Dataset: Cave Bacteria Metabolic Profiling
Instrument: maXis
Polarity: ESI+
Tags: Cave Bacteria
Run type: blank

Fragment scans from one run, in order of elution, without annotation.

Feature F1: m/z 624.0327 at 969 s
m/z	relative abundance
622.029	999
540.005	140
477.988	67
558.014	51
475.992	48
331.953	34
455.986	29
415.971	28
393.969	28
541.007	24
624.036	23
413.977	21
289.943	21

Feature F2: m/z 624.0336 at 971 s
m/z	relative abundance
622.029	999
540.005	142
477.989	67
558.015	51
455.985	35
624.033	33
331.952	28
393.970	28
475.993	26
541.008	23
415.971	20

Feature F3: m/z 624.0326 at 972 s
m/z	relative abundance
622.029	999
540.005	141
558.016	52
477.989	52
393.970	42
475.993	31
455.985	30
624.032	27
331.953	25
415.971	24
413.976	24

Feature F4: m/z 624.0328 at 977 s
m/z	relative abundance
622.029	999
540.005	143
477.987	53
558.016	39
393.971	37
455.986	36
475.992	30
413.976	25
541.008	23
624.036	22

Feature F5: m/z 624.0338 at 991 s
m/z	relative abundance
622.029	999
540.005	136
477.988	57
558.016	47
455.988	32
393.970	31
475.992	28
624.033	25
413.976	22

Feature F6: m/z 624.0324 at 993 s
m/z	relative abundance
622.029	999
540.005	133
477.989	71
558.017	53
455.988	45
475.994	41
393.971	37
624.033	32
415.973	24
413.975	23

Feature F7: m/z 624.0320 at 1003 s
m/z	relative abundance
622.029	999
540.005	142
477.990	56
558.016	51
455.987	35
413.974	30
475.994	28
331.953	28
393.970	23
624.032	22
415.973	21

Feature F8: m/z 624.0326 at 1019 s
m/z	relative abundance
622.029	999
540.005	135
477.988	56
558.015	56
475.992	42
393.970	39
455.987	31
413.974	31
624.033	25
415.973	20

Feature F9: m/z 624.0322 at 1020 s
m/z	relative abundance
622.029	999
540.005	131
477.990	63
558.014	52
475.992	44
455.987	32
393.970	31
331.954	26
541.008	26
413.974	23

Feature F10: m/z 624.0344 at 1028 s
m/z	relative abundance
622.029	999
540.006	126
558.016	51
477.989	47
475.994	42
393.970	38
455.984	32
624.033	27
541.007	22
413.975	21

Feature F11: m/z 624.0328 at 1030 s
m/z	relative abundance
622.029	999
540.005	156
477.988	52
558.014	51
393.970	34
624.033	29
475.992	28
455.988	27
351.959	21

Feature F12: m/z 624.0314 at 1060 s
m/z	relative abundance
622.029	999
540.005	170
558.014	56
477.987	53
475.995	48
393.970	44
455.987	41
624.029	31
415.972	27
413.976	24
541.005	23

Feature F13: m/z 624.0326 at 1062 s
m/z	relative abundance
622.029	999
540.005	152
477.988	63
558.015	49
475.992	44
393.971	43
455.985	34
541.008	32
624.032	31
415.972	30
413.979	28
351.961	24
331.953	24
289.940	22

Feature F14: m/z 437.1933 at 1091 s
m/z	relative abundance
437.194	999
141.958	140
378.902	125
237.128	92
210.034	91
325.262	91
271.093	89
256.072	86
371.651	86
156.962	85
101.087	83
180.082	83
139.995	82
231.082	79
306.866	78
434.323	78
170.044	75
238.848	75
355.146	75
380.145	75
173.080	72
182.040	72
185.998	72
189.047	72
282.812	71
328.230	71
191.985	68
288.118	67
417.221	64
151.996	62
198.966	62
257.087	62
188.056	59
266.874	58
361.237	58
164.930	57

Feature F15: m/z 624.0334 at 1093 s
m/z	relative abundance
622.029	999
540.005	146
477.990	62
558.017	46
393.970	39
624.032	36
455.986	29
331.953	24
415.973	22
475.991	21

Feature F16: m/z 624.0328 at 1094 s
m/z	relative abundance
622.030	999
540.006	127
558.016	51
477.990	47
393.969	44
475.993	37
455.986	33
624.035	30
415.973	27
413.978	24

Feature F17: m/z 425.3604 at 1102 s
m/z	relative abundance
425.357	999
164.926	187
362.114	125
213.183	115
288.155	114
174.012	107
134.101	105
379.215	103
187.922	98
189.005	97
149.045	95
365.098	95
207.137	93
400.259	92
210.925	90
257.027	88
381.355	88
333.153	85
342.204	85
149.128	83
389.264	83
332.239	81
162.975	80
174.989	78
150.008	76
166.912	76
343.197	76
210.870	75
295.190	75
387.157	75
164.994	73
201.136	73
262.892	73
325.032	71
203.185	68
281.116	68

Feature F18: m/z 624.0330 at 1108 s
m/z	relative abundance
622.028	999
540.004	131
477.988	62
558.018	47
393.970	39
475.992	37
455.987	32
624.033	27
541.008	21

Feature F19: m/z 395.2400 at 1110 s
m/z	relative abundance
349.232	999
395.235	807
134.096	619
323.264	387
350.249	231
213.049	205
109.099	199
185.012	196
303.222	186
364.155	186
358.254	183
143.000	170
331.189	167
62.906	161
165.017	159
170.991	159
180.039	159
307.204	159
172.121	156
376.163	156
361.210	153
161.128	151
237.176	151
129.066	143
184.885	143
107.084	140
321.166	140
197.133	137
258.111	137
297.240	137
135.101	132
263.966	132
324.258	132
330.820	132
213.127	129
322.257	129

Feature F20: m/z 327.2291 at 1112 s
m/z	relative abundance
327.229	999
325.216	325
153.125	161
95.087	134
107.088	124
233.229	115
158.079	113
257.195	113
103.077	110
124.115	108
155.082	107
110.071	102
186.136	102
199.109	102
222.100	100
93.070	97
121.102	95
184.891	95
161.057	93
69.900	91
123.116	91
186.220	91
213.996	91
217.895	90
307.267	90
269.151	86
273.109	85
197.122	83
195.079	80
245.075	80
145.118	78
282.077	78
197.142	76
117.069	75
145.100	75
154.074	75

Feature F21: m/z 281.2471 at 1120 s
m/z	relative abundance
149.023	999
150.026	283
135.116	148
97.068	140
163.117	137
137.135	124
211.106	124
117.067	118
123.111	117
153.162	115
263.123	113
119.084	111
125.097	111
190.166	111
105.070	109
221.147	109
111.114	108
133.101	108
149.133	108
121.099	106
241.161	102
141.062	100
175.109	100
239.143	100
142.087	98
156.086	98
251.133	98
166.999	97
213.121	97
198.142	95
219.121	95
223.253	95
245.224	95
268.180	95
141.085	93
183.079	93

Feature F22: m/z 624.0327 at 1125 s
m/z	relative abundance
622.029	999
540.005	143
477.987	51
393.970	46
558.015	44
455.986	30
475.992	26
624.034	24
541.010	23

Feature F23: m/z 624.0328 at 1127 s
m/z	relative abundance
622.029	999
540.005	141
558.015	54
477.988	49
393.970	48
475.991	39
455.985	36
415.970	28
413.976	26
331.953	23
624.032	20

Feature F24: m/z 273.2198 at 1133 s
m/z	relative abundance
273.221	999
171.119	285
147.117	177
200.153	171
159.112	166
257.266	163
107.087	162
258.194	160
218.158	157
229.153	149
143.084	145
216.185	139
271.206	139
121.062	134
111.081	132
177.162	132
175.109	131
228.149	128
189.128	123
129.071	118
259.202	115
184.121	112
255.251	112
183.115	110
197.124	110
214.132	110
108.053	107
128.061	106
155.087	104
93.072	103
149.130	101
213.131	101
230.200	101
141.069	100
145.102	100
255.212	100

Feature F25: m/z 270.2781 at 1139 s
m/z	relative abundance
270.279	999
201.163	473
258.195	354
135.078	298
133.101	224
228.153	215
159.116	209
161.096	186
186.225	186
215.141	176
188.119	163
145.101	158
137.094	157
111.081	149
116.105	143
107.084	135
131.086	130
211.127	118
119.085	117
200.120	110
244.183	109
91.058	107
105.070	107
225.123	107
171.113	106
135.116	104
123.081	103
171.084	103
184.205	103
255.207	103
185.058	101
254.097	101
115.056	100
147.121	98
155.085	98
173.135	98

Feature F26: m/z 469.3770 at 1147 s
m/z	relative abundance
469.378	999
287.174	382
467.367	252
104.974	119
285.159	97
288.183	94
142.947	75
235.133	75
115.964	67
385.172	65
119.102	64
181.073	62
467.820	62
427.326	60
346.164	58
391.384	58
201.142	57
156.979	55
181.054	55
140.063	53
186.942	53
311.195	53
367.783	53
187.922	52
327.243	52
335.227	51
398.177	51
431.164	51
168.036	50
191.110	50
409.312	50
154.057	49
301.210	49
455.206	49
425.159	48
427.252	47

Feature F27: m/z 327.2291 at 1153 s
m/z	relative abundance
327.229	999
287.316	122
124.085	115
263.053	105
268.181	104
300.227	101
133.099	99
215.889	96
325.218	96
235.890	94
139.107	93
309.228	93
126.979	91
184.942	91
165.111	90
248.244	87
117.962	85
285.284	85
215.204	81
238.879	81
148.083	79
216.039	79
182.982	77
227.023	77
240.159	76
241.995	76
265.250	76
210.888	74
234.896	73
230.861	71
149.135	70
212.243	70
107.083	68
204.056	68
234.929	68
274.985	68

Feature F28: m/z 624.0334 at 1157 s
m/z	relative abundance
622.029	999
540.007	146
477.991	43
558.016	41
475.991	40
393.969	32
541.010	32
413.976	25
624.033	23
415.972	23
455.987	22
331.953	21

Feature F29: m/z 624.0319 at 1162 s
m/z	relative abundance
622.029	999
540.004	132
477.987	65
558.017	54
624.032	49
455.988	43
393.972	42
541.008	40
475.999	36
331.951	23
413.974	23

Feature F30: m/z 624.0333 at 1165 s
m/z	relative abundance
622.029	999
540.007	117
477.989	50
393.969	48
475.994	38
558.019	37
455.987	33
331.952	32
624.030	30
413.978	24
415.973	24
541.011	23

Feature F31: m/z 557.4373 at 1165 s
m/z	relative abundance
557.439	999
283.284	144
242.899	133
328.028	126
178.060	115
177.067	108
282.274	106
361.153	104
297.081	102
458.265	100
231.057	99
340.958	99
184.975	97
368.004	95
167.127	93
266.880	93
328.237	91
164.917	90
164.938	90
317.154	90
324.738	90
293.208	86
300.817	86
316.747	84
286.811	80
288.935	80
301.206	80
320.002	80
442.318	80
185.134	79
242.846	79
290.854	77
541.116	77
339.756	75
184.885	73
233.077	73

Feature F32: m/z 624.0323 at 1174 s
m/z	relative abundance
622.029	999
540.004	170
558.015	59
477.988	48
475.995	42
455.988	41
415.974	32
393.968	30
413.978	30
541.005	27
624.032	27
290.928	21

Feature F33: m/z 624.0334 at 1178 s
m/z	relative abundance
622.029	999
540.004	143
477.989	51
558.017	40
393.971	38
624.033	35
475.992	34
413.977	32
415.972	30
455.989	23
331.954	21

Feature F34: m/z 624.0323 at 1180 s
m/z	relative abundance
622.029	999
540.006	153
477.988	84
558.016	56
475.993	47
455.989	41
415.969	36
413.976	36
393.970	31
624.035	27
351.958	27
541.006	21

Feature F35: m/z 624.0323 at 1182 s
m/z	relative abundance
622.029	999
540.005	151
477.990	66
558.016	59
393.970	44
475.994	41
331.953	33
415.972	33
455.985	32
624.032	31
541.007	24

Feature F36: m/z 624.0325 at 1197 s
m/z	relative abundance
622.029	999
540.005	136
477.988	58
558.016	48
393.969	38
455.987	34
475.993	32
624.030	31
415.973	26
331.953	20
